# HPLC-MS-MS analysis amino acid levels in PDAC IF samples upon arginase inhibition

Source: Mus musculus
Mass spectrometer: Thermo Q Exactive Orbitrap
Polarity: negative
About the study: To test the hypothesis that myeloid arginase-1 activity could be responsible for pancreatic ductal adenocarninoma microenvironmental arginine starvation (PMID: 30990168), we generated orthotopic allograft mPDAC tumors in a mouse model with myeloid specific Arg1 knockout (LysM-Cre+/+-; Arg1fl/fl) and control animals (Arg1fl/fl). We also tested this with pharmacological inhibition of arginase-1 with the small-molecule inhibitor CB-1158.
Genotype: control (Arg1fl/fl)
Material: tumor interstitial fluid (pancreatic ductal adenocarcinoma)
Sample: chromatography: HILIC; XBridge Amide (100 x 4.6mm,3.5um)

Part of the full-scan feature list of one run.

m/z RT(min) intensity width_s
155.0502 7.70 5.1e4 6
323.0622 7.70 5.0e4 9
125.0244 7.70 4.7e4 21
202.9962 7.70 4.0e4 10
121.0392 7.70 3.9e4 16
196.9943 7.70 3.7e4 10
206.0669 7.70 2.8e4 14
267.0356 7.72 2.3e5 7
227.0771 7.72 1.9e5 7
249.0253 7.72 1.9e5 7
367.1364 7.72 1.8e5 9
246.0205 7.72 1.6e5 10
211.0824 7.72 1.4e5 13
174.0126 7.72 1.1e5 24
300.1124 7.72 1.0e5 7
132.9674 7.72 9.3e4 9
293.0514 7.72 9.1e4 10
206.9967 7.72 6.6e4 7
105.0508 7.72 6.5e4 11
127.8974 7.72 5.9e4 13
269.2122 7.72 5.0e4 11
249.0785 7.72 4.6e4 6
243.1348 7.72 4.3e4 11
86.0254 7.72 4.2e4 23
138.0197 7.72 3.7e4 15
118.0228 7.72 3.2e4 14
158.0459 7.72 2.8e4 11
141.1927 7.72 2.5e4 10
176.0929 7.75 6.4e5 10
173.0264 7.75 5.5e5 10
159.0106 7.75 2.9e5 7
92.0344 7.75 2.1e5 8
172.0303 7.75 1.5e5 14
211.0013 7.75 1.4e5 9
144.0302 7.75 1.1e5 15
162.0772 7.75 1.1e5 10
172.9580 7.75 1.1e5 27
135.9710 7.75 1.1e5 21
130.0146 7.75 1.0e5 28
145.0619 7.75 9.2e4 13
